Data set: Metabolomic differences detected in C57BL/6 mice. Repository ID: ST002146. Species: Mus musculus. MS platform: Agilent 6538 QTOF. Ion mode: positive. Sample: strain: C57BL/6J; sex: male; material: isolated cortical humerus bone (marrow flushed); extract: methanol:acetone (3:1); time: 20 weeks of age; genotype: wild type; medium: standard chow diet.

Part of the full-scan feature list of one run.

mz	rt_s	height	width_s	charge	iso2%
100.109	11	3.1e4	42	1	-
108.077	11	1.0e4	42	-	-
148.110	11	1.0e4	41	1	-
430.908	11	8.7e3	38	-	-
212.140	11	8.5e3	43	1	-
158.959	13	2.3e4	41	-	-
362.924	13	8.7e3	17	-	-
162.123	19	8.9e3	41	-	-
294.932	26	1.5e4	40	-	-
135.001	30	9.5e3	40	-	-
162.992	37	9.6e3	41	-	-
261.128	43	8.4e3	42	-	-
643.288	49	4.3e4	5	1	-
686.434	49	1.7e4	8	-	-
708.504	49	9.3e3	7	-	-
553.251	51	4.7e4	5	-	-
659.281	51	4.2e4	5	1	-
682.358	51	2.3e4	5	1	-
576.326	51	1.7e4	5	1	-
710.384	51	1.1e4	5	1	-
453.312	51	1.0e4	5	1	-
604.352	51	8.6e3	5	1	-
343.216	52	2.2e4	5	-	-
433.251	52	1.6e4	5	-	-
521.299	54	7.7e4	5	1	-
483.262	54	4.2e4	5	-	-
398.235	54	2.8e4	5	-	-
335.216	54	9.2e3	4	-	-
609.355	55	8.9e4	5	-	-
565.324	55	8.4e4	5	-	-
621.269	55	1.0e4	8	-	-
332.325	55	8.2e3	5	-	-
478.313	56	1.2e5	4	1	-
460.262	59	1.2e6	5	1	5
510.430	59	2.9e4	4	-	-
554.454	59	2.8e4	5	-	-
540.442	59	2.6e4	5	-	-
512.412	59	1.9e4	8	-	-
625.385	60	3.4e6	5	1	7
581.354	60	2.7e6	7	1	-
604.438	60	2.1e6	5	1	8
648.459	60	2.0e6	5	1	-
560.407	60	2.0e6	5	1	6
537.333	60	1.9e6	5	1	6
493.306	60	1.2e6	5	1	5
516.380	60	1.1e6	5	1	6
576.401	60	9.8e5	7	1	7
372.238	60	9.3e5	5	1	4
851.389	60	7.9e5	11	1	16
415.208	60	7.1e5	5	1	5
532.379	60	4.9e5	7	1	4
449.279	60	4.1e5	5	1	4
358.222	60	4.1e5	5	1	4
324.241	60	3.1e5	7	1	3
119.082	60	1.9e5	5	1	7
473.359	60	1.6e5	5	-	-
639.395	60	1.5e5	4	1	-
405.255	60	1.3e5	7	1	-
103.952	60	1.2e5	7	-	-
595.374	60	1.1e5	5	1	-
428.328	60	9.8e4	7	1	-
344.209	60	9.7e4	8	1	-
662.473	60	9.7e4	4	1	-
597.336	60	9.2e4	7	1	16
618.446	60	8.4e4	5	1	-
230.245	60	7.9e4	5	1	-
296.205	60	6.8e4	7	1	-
574.424	60	6.4e4	5	-	-
634.445	60	6.3e4	10	1	-
400.334	60	6.3e4	5	-	-
551.346	60	6.2e4	5	1	-
823.364	60	5.2e4	5	1	14
105.951	60	5.2e4	7	-	-
559.378	60	4.5e4	4	-	-
444.324	60	4.4e4	4	-	-
590.420	60	4.3e4	7	1	-
553.308	60	4.3e4	7	-	-
135.077	60	4.1e4	5	-	-
515.353	60	4.0e4	5	-	-
281.133	60	3.9e4	7	1	-
603.404	60	3.9e4	5	-	-
530.399	60	3.3e4	5	-	-
426.351	60	3.0e4	5	-	-
651.464	60	2.9e4	5	-	-
584.369	60	2.8e4	7	-	-
471.326	60	2.8e4	5	-	-
258.275	60	2.6e4	5	-	-
432.238	60	2.6e4	8	-	-
130.155	60	2.4e4	7	-	-
605.575	60	2.4e4	7	-	-
387.188	60	2.4e4	5	-	-
496.416	60	2.2e4	7	-	-
546.392	60	2.2e4	5	-	-
628.493	60	2.1e4	4	1	-
487.353	60	2.1e4	5	-	-
600.460	60	2.0e4	5	-	-
427.299	60	1.8e4	7	-	-
268.205	60	1.7e4	5	-	-
389.243	60	1.7e4	7	-	-
614.474	60	1.6e4	5	-	-
